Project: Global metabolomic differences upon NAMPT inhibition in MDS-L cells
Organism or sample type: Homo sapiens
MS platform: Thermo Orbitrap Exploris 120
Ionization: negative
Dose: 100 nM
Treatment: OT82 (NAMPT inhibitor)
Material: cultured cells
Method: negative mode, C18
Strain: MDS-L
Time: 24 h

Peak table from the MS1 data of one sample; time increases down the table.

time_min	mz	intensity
3.32	333.280	6.7e4
3.32	116.951	4.2e4
3.32	271.082	4.1e4
3.33	731.437	3.5e4
3.33	851.493	3.0e4
3.33	459.327	3.1e4
3.33	599.544	9.0e4
3.33	819.595	4.2e4
3.33	121.944	4.0e4
3.33	211.988	3.2e4
3.33	84.009	3.2e4
3.33	145.087	3.1e4
3.33	259.865	2.8e4
3.34	512.362	2.2e5
3.34	392.317	5.9e4
3.34	163.040	5.5e4
3.34	155.071	4.6e4
3.34	301.129	4.5e4
3.34	241.996	4.4e4
3.34	116.905	4.4e4
3.34	704.569	4.2e4
3.34	525.201	4.0e4
3.34	459.351	3.8e4
3.34	130.957	3.7e4
3.34	351.252	3.6e4
3.34	371.138	3.5e4
3.34	229.145	3.3e4
3.34	257.067	3.1e4
3.34	315.181	2.8e4
3.34	317.779	2.8e4
3.34	569.329	8.0e4
3.34	171.030	4.3e4
3.34	116.909	3.4e4
3.34	747.518	3.1e4
3.34	116.950	3.0e4
3.35	508.274	4.9e4
3.35	337.236	3.6e4
3.35	82.029	3.1e4
3.35	156.997	4.8e4
3.35	117.019	4.2e4
3.35	113.024	3.8e4
3.35	215.033	3.7e4
3.35	348.203	3.6e4
3.35	590.339	3.2e4
3.36	513.366	3.9e4
3.36	212.999	2.9e4
3.36	315.145	3.9e4
3.36	303.109	3.8e4
3.36	227.015	3.7e4
3.36	679.547	3.5e4
3.36	239.060	3.0e4
3.36	181.018	2.9e4
3.37	531.065	8.2e4
3.37	302.073	4.7e4
3.37	451.292	3.4e4
3.37	299.114	3.0e4
3.37	79.030	4.7e4
3.37	317.161	3.4e4
3.37	285.098	3.3e4
3.37	793.579	3.2e4
3.37	395.293	2.8e4
3.38	436.343	1.3e5
3.38	171.832	5.3e4
3.38	247.082	4.0e4
3.38	422.328	3.7e4
3.38	597.350	3.2e4
3.38	201.041	3.1e4
3.38	179.056	3.0e4
3.38	403.289	3.8e4
3.38	113.061	3.4e4
3.38	202.970	3.1e4
3.38	113.024	3.0e4
3.38	276.058	2.8e4
3.39	180.034	1.4e5
3.39	257.139	3.8e4
3.39	96.020	3.7e4
3.39	73.030	3.4e4
3.39	417.211	3.0e4
3.39	117.020	2.9e4
3.39	98.025	2.9e4
3.39	759.508	2.9e4
3.39	295.264	1.8e5
3.40	136.863	2.2e5
3.40	243.160	4.4e4
3.40	538.378	3.7e4
3.40	116.950	3.6e4
3.40	211.061	3.5e4
3.40	253.217	3.5e4
3.40	96.009	3.0e4
3.40	119.024	2.9e4
3.40	412.299	3.8e4
3.40	79.018	3.8e4
3.40	157.872	3.3e4
3.41	288.778	3.9e4
3.41	453.333	3.8e4
3.42	241.996	5.6e4
3.42	864.569	3.0e4
3.42	157.872	4.1e4
3.42	399.975	4.0e4
3.42	437.347	3.4e4
3.42	227.129	3.1e4
3.42	185.045	5.0e4
3.43	171.030	3.0e4
3.43	222.121	2.8e4
3.43	269.103	2.8e4
3.43	450.359	2.0e5
3.43	116.972	1.1e5
3.43	321.211	4.0e4
3.43	459.327	3.2e4
3.44	227.074	4.7e4
3.44	116.952	4.1e4
3.45	354.204	3.7e4
3.45	185.046	3.5e4
3.45	345.028	3.3e4
3.45	257.067	2.9e4
3.46	116.905	5.2e4
3.46	816.576	4.8e4
3.46	128.942	3.6e4
3.46	179.056	3.0e4
3.46	317.161	2.8e4
3.46	99.926	3.5e5
3.46	275.114	3.7e4
3.46	93.001	3.0e4
3.46	116.914	2.9e4
3.46	82.954	2.6e5
3.46	116.964	5.3e4
3.46	158.082	4.3e4
3.46	171.832	4.1e4
3.46	302.073	3.2e4
3.46	181.014	2.9e4
3.46	202.906	2.9e4
3.46	202.970	2.9e4
3.47	116.945	3.6e4
3.47	453.333	3.3e4
3.47	327.191	2.8e4
3.47	377.299	4.0e4
3.47	197.022	3.5e4
3.48	160.912	5.0e4
3.48	625.560	4.8e4
3.49	177.913	3.5e4
3.49	411.170	3.4e4
3.49	118.918	3.3e4
3.49	344.175	3.2e4
3.49	157.886	2.9e4
3.49	249.153	2.8e4
3.49	295.264	4.0e5
3.49	116.972	1.0e5
3.49	513.355	4.4e4
3.49	401.141	3.5e4
3.49	391.252	3.4e4
3.50	426.315	7.0e4
3.50	71.014	4.0e4
3.50	99.045	3.8e4
3.50	437.346	3.0e4
3.50	289.129	2.9e4
3.51	397.254	4.3e4
3.51	395.293	3.3e4
3.51	116.895	2.9e4
3.51	83.050	2.8e4
3.51	451.362	7.7e4
3.51	369.301	7.7e4
3.51	786.529	4.6e4
3.51	199.851	4.3e4
3.51	402.270	4.2e4
3.51	371.138	3.7e4
3.51	301.093	3.4e4
3.51	793.580	3.3e4
3.51	162.866	2.8e4
3.51	163.912	3.2e4
3.52	306.197	3.5e4
3.52	119.947	8.9e4
3.52	272.820	3.6e4
3.52	731.436	2.9e4
3.53	137.024	4.7e4
3.53	122.976	4.3e4
3.53	513.365	4.2e4
3.53	189.077	3.6e4
3.53	429.289	3.4e4
3.53	145.039	3.2e4
3.53	184.916	3.1e4
3.53	679.546	4.3e4
3.53	66.018	3.8e4
3.53	82.029	3.4e4
3.54	171.832	5.1e4
3.54	511.248	4.9e4
3.54	597.368	4.6e4
3.54	288.778	3.2e4
3.54	571.326	3.2e4
3.54	329.161	3.1e4
3.54	285.098	3.0e4
3.54	877.509	2.9e4
3.54	536.406	3.7e4
3.55	470.261	4.1e4
3.55	124.002	4.4e4
3.55	344.175	3.3e4
3.55	122.025	3.2e4
3.55	99.926	2.9e5
3.55	79.018	4.0e4
3.56	92.928	8.3e4
3.56	163.040	6.0e4
3.56	80.002	5.5e4
3.56	248.973	5.2e4
3.56	147.019	4.6e4
3.56	249.153	3.5e4
3.56	257.067	3.4e4
3.56	212.979	3.1e4
3.56	83.025	1.2e5
3.56	155.866	8.8e4
3.56	177.913	4.3e4
3.56	271.082	3.7e4
3.56	500.278	3.6e4
3.56	227.129	3.2e4
3.56	243.160	2.8e4
3.57	255.088	8.9e4
3.57	116.947	3.9e4
3.57	166.023	2.8e4
3.57	306.201	6.1e4
3.57	169.087	4.2e4
3.57	207.012	3.5e4
3.57	222.121	3.4e4
3.57	183.066	3.0e4
3.57	134.047	2.9e4
3.57	429.289	2.8e4
3.58	297.244	3.8e4
3.58	257.139	3.6e4
3.58	138.890	2.9e4
3.58	113.024	2.8e4
3.58	745.502	8.3e4
3.58	342.173	4.2e4
3.58	429.213	4.0e4
3.58	395.293	3.1e4
3.58	561.438	2.8e4
3.59	366.222	8.5e4
3.59	100.004	3.1e4
3.59	259.865	2.8e4
3.59	116.893	3.9e4
3.59	253.217	2.9e4
3.59	197.022	2.9e4
3.60	136.863	1.6e5
3.60	199.098	4.0e4
3.60	87.009	2.8e5
3.60	116.950	5.2e4
3.60	468.289	4.3e4
3.60	329.161	3.5e4
3.60	116.906	3.4e4
3.60	677.449	3.3e4
3.60	590.339	3.3e4
3.60	392.317	3.3e4
3.60	83.050	2.9e4
3.60	816.576	3.5e4
3.61	116.972	1.1e5
3.61	241.072	6.9e4
3.61	836.540	4.2e4
3.61	302.073	3.1e4
3.61	171.832	5.8e4
3.61	116.911	4.0e4
3.61	145.027	3.9e4
3.61	453.271	3.9e4
3.62	212.911	4.0e4
3.62	223.020	3.9e4
3.62	215.129	3.3e4
3.62	275.114	3.2e4
3.62	82.029	3.0e4
3.62	169.051	4.3e4
3.63	201.957	2.3e5
3.63	153.869	1.3e5
3.63	160.868	9.0e4
3.63	124.002	5.8e4
3.63	331.140	4.8e4
3.63	168.981	4.2e4
3.63	79.030	4.0e4
3.63	158.871	1.2e5
3.63	317.124	4.1e4
3.63	257.176	3.7e4
3.63	347.094	3.6e4
3.64	132.900	2.6e5
3.64	277.051	1.9e5
3.64	421.148	6.3e4
3.64	156.997	3.3e4
3.64	307.194	3.2e4
3.64	95.025	3.0e4
3.64	424.185	5.4e4
3.64	116.963	4.9e4
3.64	669.298	1.8e5
3.64	566.188	1.6e5
3.64	162.914	9.8e4
3.64	116.960	4.6e4
3.64	116.905	4.3e4
3.64	314.785	4.0e4
3.64	898.492	3.0e4
3.65	523.349	1.4e5
3.65	321.238	7.1e4
3.65	276.054	5.4e4
3.65	445.239	3.5e4
3.65	242.176	3.3e4
3.65	179.056	3.2e4
3.65	87.009	3.8e5
3.65	567.536	1.7e5
3.65	589.518	1.6e5
3.65	757.657	1.6e5
3.65	341.223	1.2e5
3.65	589.469	1.2e5
3.65	525.201	8.4e4
3.65	200.986	5.2e4
3.65	470.261	4.3e4
3.65	691.537	3.7e4
3.65	116.896	3.7e4
3.66	160.938	3.6e5
3.66	423.182	2.3e5
3.66	160.943	1.7e5
3.66	419.151	1.6e5
3.66	329.270	1.4e5
3.66	351.252	1.4e5
3.66	319.241	1.2e5
3.66	112.955	1.1e5
3.66	568.539	1.1e5
3.66	343.886	1.1e5
3.66	670.300	9.4e4
3.66	116.964	6.9e4
3.66	383.190	5.0e4
3.66	732.524	4.9e4
3.66	368.242	4.9e4
3.66	236.817	4.8e4
3.66	96.009	3.8e4
3.66	211.988	3.6e4
3.66	93.001	3.3e4
3.66	343.177	3.3e4
3.66	162.866	3.2e4
3.66	392.317	3.1e4
3.66	445.372	2.3e5
3.66	234.820	1.0e5
3.66	115.921	8.6e4
3.66	116.913	5.2e4
3.66	501.110	5.0e4
3.66	258.845	4.0e4
3.66	116.895	3.7e4
3.66	213.113	3.5e4
3.66	746.506	3.0e4
3.67	258.864	1.2e5
3.67	199.851	6.5e4
3.67	215.859	5.8e4
3.67	171.832	5.7e4
3.67	786.529	4.2e4
3.67	68.002	3.4e4
3.67	136.863	2.1e5
3.67	169.834	1.4e5
3.67	567.190	7.2e4
3.67	731.437	4.7e4
3.67	116.947	4.6e4
3.67	653.459	4.5e4
3.67	101.934	3.9e4
3.67	258.955	3.1e4
3.68	87.009	4.0e5
3.68	114.949	3.6e5
3.68	316.779	1.9e5
3.68	345.883	7.2e4
3.68	182.989	4.4e4
3.68	145.039	3.1e4
3.68	443.242	1.0e5
3.68	272.971	8.9e4
3.68	138.890	6.3e4
3.68	397.255	4.5e4
3.68	301.093	3.5e4
3.68	97.931	3.4e4
3.69	169.087	3.8e4
3.69	196.028	3.6e4
3.69	227.074	3.4e4
3.69	137.892	1.5e5
3.69	116.972	8.6e4
3.69	116.909	4.5e4
3.69	259.865	3.4e4
3.69	218.852	2.3e5
3.69	227.015	4.4e4
3.69	273.075	3.1e4
3.70	309.280	1.2e5
3.70	513.355	3.4e4
3.70	339.761	3.2e4
3.70	342.173	4.2e4
3.70	219.852	3.8e4
3.71	338.761	7.8e4
3.71	348.203	3.9e4
3.71	235.820	3.3e4
3.71	218.858	7.8e4
3.71	146.963	3.9e4
3.71	202.958	3.7e4
3.72	317.779	6.1e4
3.72	124.002	5.2e4
3.72	276.058	3.7e4
3.72	594.376	8.9e4
3.72	429.213	6.0e4
3.72	115.950	5.2e4
3.72	508.274	4.7e4
3.72	152.002	4.6e4
3.72	288.778	3.4e4
3.73	82.954	2.5e5
3.73	68.996	1.4e5
3.73	254.852	6.6e4
3.73	120.931	4.4e4
3.73	286.986	3.9e4
3.73	97.030	3.7e4
